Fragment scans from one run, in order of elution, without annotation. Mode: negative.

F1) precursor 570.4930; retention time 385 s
abundant [above 40% of base peak]: m/z 250.7537	318.7436	252.7516	320.7416
less abundant [10-40%]: m/z 248.7560	316.7457	240.8328
low abundance [below 10%]: m/z 238.8350	254.7498	322.7395

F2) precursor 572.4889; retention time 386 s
abundant [above 40% of base peak]: m/z 250.7538	252.7519	318.7437	320.7418
less abundant [10-40%]: m/z 248.7559	254.7497	322.7399	316.7462	240.8333
low abundance [below 10%]: m/z 570.5046

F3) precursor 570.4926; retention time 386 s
abundant [above 40% of base peak]: m/z 250.7537	318.7440	252.7517
less abundant [10-40%]: m/z 320.7417	248.7558	316.7458	240.8332
low abundance [below 10%]: m/z 238.8354	254.7502	322.7392

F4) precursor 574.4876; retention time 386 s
abundant [above 40% of base peak]: m/z 252.7519	320.7416	250.7537
less abundant [10-40%]: m/z 318.7434	254.7496	322.7395	240.8335
low abundance [below 10%]: m/z 572.5022	242.8305	248.7558

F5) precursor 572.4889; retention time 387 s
abundant [above 40% of base peak]: m/z 250.7535	252.7517	318.7438	320.7417
less abundant [10-40%]: m/z 254.7499	248.7559	316.7455	240.8333	322.7394
low abundance [below 10%]: m/z 570.5036

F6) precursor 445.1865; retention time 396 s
abundant [above 40% of base peak]: m/z 138.9419

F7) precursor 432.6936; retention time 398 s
abundant [above 40% of base peak]: m/z 124.9237

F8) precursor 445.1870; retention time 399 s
abundant [above 40% of base peak]: m/z 126.9056

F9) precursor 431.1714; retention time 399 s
abundant [above 40% of base peak]: m/z 124.9230	122.6261	397.0347

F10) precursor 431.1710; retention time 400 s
abundant [above 40% of base peak]: m/z 124.9223

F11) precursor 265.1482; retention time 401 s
abundant [above 40% of base peak]: m/z 265.1486

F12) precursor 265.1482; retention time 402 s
abundant [above 40% of base peak]: m/z 265.1476

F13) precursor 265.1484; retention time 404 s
abundant [above 40% of base peak]: m/z 265.1477

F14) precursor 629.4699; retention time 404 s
abundant [above 40% of base peak]: m/z 252.7528	297.7993	254.7463	250.7546	249.8347	126.9051
less abundant [10-40%]: m/z 297.2756	468.7055

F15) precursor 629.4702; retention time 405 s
abundant [above 40% of base peak]: m/z 126.9072	249.8318	250.7508	297.8018	170.0115	252.7516	299.7949	432.7822

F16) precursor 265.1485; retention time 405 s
abundant [above 40% of base peak]: m/z 265.1480

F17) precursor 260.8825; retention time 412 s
abundant [above 40% of base peak]: m/z 126.9056
low abundance [below 10%]: m/z 158.9250

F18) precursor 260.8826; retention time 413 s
abundant [above 40% of base peak]: m/z 126.9051
low abundance [below 10%]: m/z 158.9259	126.8438	260.8850

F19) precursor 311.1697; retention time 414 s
abundant [above 40% of base peak]: m/z 311.1679

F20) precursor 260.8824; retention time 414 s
abundant [above 40% of base peak]: m/z 126.9057
low abundance [below 10%]: m/z 200.5934	158.9268	101.3683

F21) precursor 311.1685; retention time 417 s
abundant [above 40% of base peak]: m/z 311.1678
less abundant [10-40%]: m/z 183.0128

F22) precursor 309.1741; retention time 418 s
abundant [above 40% of base peak]: m/z 309.1722

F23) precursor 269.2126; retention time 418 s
abundant [above 40% of base peak]: m/z 269.2135

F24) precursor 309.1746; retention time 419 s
abundant [above 40% of base peak]: m/z 309.1748

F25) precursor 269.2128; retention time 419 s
abundant [above 40% of base peak]: m/z 269.2132

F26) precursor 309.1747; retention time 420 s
abundant [above 40% of base peak]: m/z 309.1760
low abundance [below 10%]: m/z 188.9640

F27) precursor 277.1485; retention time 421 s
abundant [above 40% of base peak]: m/z 117.9283	277.1525

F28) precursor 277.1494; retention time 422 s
abundant [above 40% of base peak]: m/z 277.1491	193.0582

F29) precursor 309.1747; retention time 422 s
abundant [above 40% of base peak]: m/z 309.1728
less abundant [10-40%]: m/z 309.1618

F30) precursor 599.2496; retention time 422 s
abundant [above 40% of base peak]: m/z 423.1833	126.9038	246.9886	303.0112	321.0254

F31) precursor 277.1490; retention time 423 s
abundant [above 40% of base peak]: m/z 277.1495

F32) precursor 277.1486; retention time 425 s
abundant [above 40% of base peak]: m/z 277.1462

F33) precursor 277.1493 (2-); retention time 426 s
abundant [above 40% of base peak]: m/z 277.1494
low abundance [below 10%]: m/z 457.3397	278.6512	458.3393	433.7247

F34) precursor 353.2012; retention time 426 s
abundant [above 40% of base peak]: m/z 353.2026
less abundant [10-40%]: m/z 221.8929

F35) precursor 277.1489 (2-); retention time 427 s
abundant [above 40% of base peak]: m/z 277.1487
less abundant [10-40%]: m/z 457.3363
low abundance [below 10%]: m/z 303.1601	217.1148

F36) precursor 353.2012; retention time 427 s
abundant [above 40% of base peak]: m/z 353.2019

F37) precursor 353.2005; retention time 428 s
abundant [above 40% of base peak]: m/z 353.1986
less abundant [10-40%]: m/z 264.8623

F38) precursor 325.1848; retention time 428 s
abundant [above 40% of base peak]: m/z 325.1856

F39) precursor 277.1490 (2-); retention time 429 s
abundant [above 40% of base peak]: m/z 277.1487
less abundant [10-40%]: m/z 457.3341
low abundance [below 10%]: m/z 261.0395

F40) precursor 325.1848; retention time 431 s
abundant [above 40% of base peak]: m/z 325.1833
low abundance [below 10%]: m/z 183.0104

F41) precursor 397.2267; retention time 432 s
abundant [above 40% of base peak]: m/z 397.2278

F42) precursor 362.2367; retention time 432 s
abundant [above 40% of base peak]: m/z 362.2344

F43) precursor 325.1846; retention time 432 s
abundant [above 40% of base peak]: m/z 325.1850
less abundant [10-40%]: m/z 183.0106

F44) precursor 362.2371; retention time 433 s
abundant [above 40% of base peak]: m/z 362.2365
less abundant [10-40%]: m/z 248.7556

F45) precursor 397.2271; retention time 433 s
abundant [above 40% of base peak]: m/z 397.2269

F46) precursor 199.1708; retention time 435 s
abundant [above 40% of base peak]: m/z 199.1704

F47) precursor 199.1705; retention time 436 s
abundant [above 40% of base peak]: m/z 199.1712

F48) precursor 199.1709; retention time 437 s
abundant [above 40% of base peak]: m/z 199.1711
less abundant [10-40%]: m/z 156.9559

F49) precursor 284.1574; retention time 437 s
abundant [above 40% of base peak]: m/z 169.1638

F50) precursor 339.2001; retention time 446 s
abundant [above 40% of base peak]: m/z 339.1989

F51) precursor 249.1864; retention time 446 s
abundant [above 40% of base peak]: m/z 249.1879

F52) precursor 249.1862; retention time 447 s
abundant [above 40% of base peak]: m/z 249.1853

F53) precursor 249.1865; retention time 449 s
abundant [above 40% of base peak]: m/z 249.1841

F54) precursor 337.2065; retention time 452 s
abundant [above 40% of base peak]: m/z 337.2070

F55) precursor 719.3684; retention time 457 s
abundant [above 40% of base peak]: m/z 719.3699
less abundant [10-40%]: m/z 126.9061	200.9092

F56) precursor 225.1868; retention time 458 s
abundant [above 40% of base peak]: m/z 225.1850

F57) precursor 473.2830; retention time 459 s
abundant [above 40% of base peak]: m/z 473.2856
less abundant [10-40%]: m/z 126.9065

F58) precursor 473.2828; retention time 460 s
abundant [above 40% of base peak]: m/z 473.2834
less abundant [10-40%]: m/z 473.3839

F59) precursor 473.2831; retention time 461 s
abundant [above 40% of base peak]: m/z 473.2819

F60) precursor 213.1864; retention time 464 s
abundant [above 40% of base peak]: m/z 213.1861

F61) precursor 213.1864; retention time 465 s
abundant [above 40% of base peak]: m/z 213.1885

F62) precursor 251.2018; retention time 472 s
abundant [above 40% of base peak]: m/z 251.1996

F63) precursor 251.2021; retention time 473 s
abundant [above 40% of base peak]: m/z 251.2021
less abundant [10-40%]: m/z 165.1292	206.9463

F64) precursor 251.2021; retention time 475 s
abundant [above 40% of base peak]: m/z 251.2002
less abundant [10-40%]: m/z 188.9401	126.9051

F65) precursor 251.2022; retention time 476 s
abundant [above 40% of base peak]: m/z 251.2020

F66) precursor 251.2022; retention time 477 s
abundant [above 40% of base peak]: m/z 251.2016
less abundant [10-40%]: m/z 188.9402

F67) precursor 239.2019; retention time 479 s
abundant [above 40% of base peak]: m/z 239.1986

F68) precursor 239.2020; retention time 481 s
abundant [above 40% of base peak]: m/z 221.0652	239.1992	158.9266

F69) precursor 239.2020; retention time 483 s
abundant [above 40% of base peak]: m/z 239.2031

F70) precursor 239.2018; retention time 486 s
abundant [above 40% of base peak]: m/z 239.2009
less abundant [10-40%]: m/z 221.0639

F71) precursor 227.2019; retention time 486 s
abundant [above 40% of base peak]: m/z 227.2015

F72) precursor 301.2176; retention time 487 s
abundant [above 40% of base peak]: m/z 301.2164	300.2639

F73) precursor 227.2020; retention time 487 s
abundant [above 40% of base peak]: m/z 227.2021
less abundant [10-40%]: m/z 219.6387

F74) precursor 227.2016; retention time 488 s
abundant [above 40% of base peak]: m/z 227.2017
less abundant [10-40%]: m/z 112.9866

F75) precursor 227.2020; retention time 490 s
abundant [above 40% of base peak]: m/z 227.2017

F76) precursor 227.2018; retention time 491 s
abundant [above 40% of base peak]: m/z 227.2020
low abundance [below 10%]: m/z 209.1899

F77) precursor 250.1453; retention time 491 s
abundant [above 40% of base peak]: m/z 250.1419
less abundant [10-40%]: m/z 206.9475

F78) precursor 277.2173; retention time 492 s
abundant [above 40% of base peak]: m/z 277.2155

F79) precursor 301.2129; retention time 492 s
abundant [above 40% of base peak]: m/z 257.2272	134.0755

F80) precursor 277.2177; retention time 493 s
abundant [above 40% of base peak]: m/z 277.2183

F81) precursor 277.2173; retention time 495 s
abundant [above 40% of base peak]: m/z 277.2160

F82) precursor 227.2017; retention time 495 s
abundant [above 40% of base peak]: m/z 227.2013
low abundance [below 10%]: m/z 123.9254

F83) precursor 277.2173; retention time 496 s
abundant [above 40% of base peak]: m/z 277.2178
less abundant [10-40%]: m/z 259.2079

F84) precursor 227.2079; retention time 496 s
abundant [above 40% of base peak]: m/z 209.1903

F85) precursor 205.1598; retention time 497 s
abundant [above 40% of base peak]: m/z 205.1595
low abundance [below 10%]: m/z 189.1279

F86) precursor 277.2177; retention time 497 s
abundant [above 40% of base peak]: m/z 277.2196
less abundant [10-40%]: m/z 233.2250

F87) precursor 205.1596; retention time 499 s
abundant [above 40% of base peak]: m/z 205.1601
low abundance [below 10%]: m/z 189.1282

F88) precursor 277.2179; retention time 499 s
abundant [above 40% of base peak]: m/z 277.2177

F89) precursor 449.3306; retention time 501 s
abundant [above 40% of base peak]: m/z 449.3307
low abundance [below 10%]: m/z 344.2336

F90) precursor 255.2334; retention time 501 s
abundant [above 40% of base peak]: m/z 255.2316

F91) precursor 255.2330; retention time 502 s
abundant [above 40% of base peak]: m/z 255.2354

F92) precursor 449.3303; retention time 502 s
abundant [above 40% of base peak]: m/z 449.3305
less abundant [10-40%]: m/z 126.9048

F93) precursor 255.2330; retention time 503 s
abundant [above 40% of base peak]: m/z 255.2334

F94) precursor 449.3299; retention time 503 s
abundant [above 40% of base peak]: m/z 449.3313
less abundant [10-40%]: m/z 449.3049

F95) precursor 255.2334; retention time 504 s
abundant [above 40% of base peak]: m/z 255.2344
low abundance [below 10%]: m/z 254.2227

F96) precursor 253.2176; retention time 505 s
abundant [above 40% of base peak]: m/z 253.2175

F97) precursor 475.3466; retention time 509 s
abundant [above 40% of base peak]: m/z 475.3465
less abundant [10-40%]: m/z 473.3858

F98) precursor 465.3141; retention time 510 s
abundant [above 40% of base peak]: m/z 407.2636
less abundant [10-40%]: m/z 465.3116	126.9040	389.2571

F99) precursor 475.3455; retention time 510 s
abundant [above 40% of base peak]: m/z 475.3481
less abundant [10-40%]: m/z 473.3853	388.2718

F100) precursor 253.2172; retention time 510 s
abundant [above 40% of base peak]: m/z 253.2180

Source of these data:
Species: Asparagopsis taxiformis
Instrument: Bruker timsTOF
Study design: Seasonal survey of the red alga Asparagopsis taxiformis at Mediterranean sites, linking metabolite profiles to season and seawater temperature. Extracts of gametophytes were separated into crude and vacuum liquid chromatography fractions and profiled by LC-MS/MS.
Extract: crude extract
Material: gametophyte thalli
Time: Summer
Sampling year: 2021
Dataset: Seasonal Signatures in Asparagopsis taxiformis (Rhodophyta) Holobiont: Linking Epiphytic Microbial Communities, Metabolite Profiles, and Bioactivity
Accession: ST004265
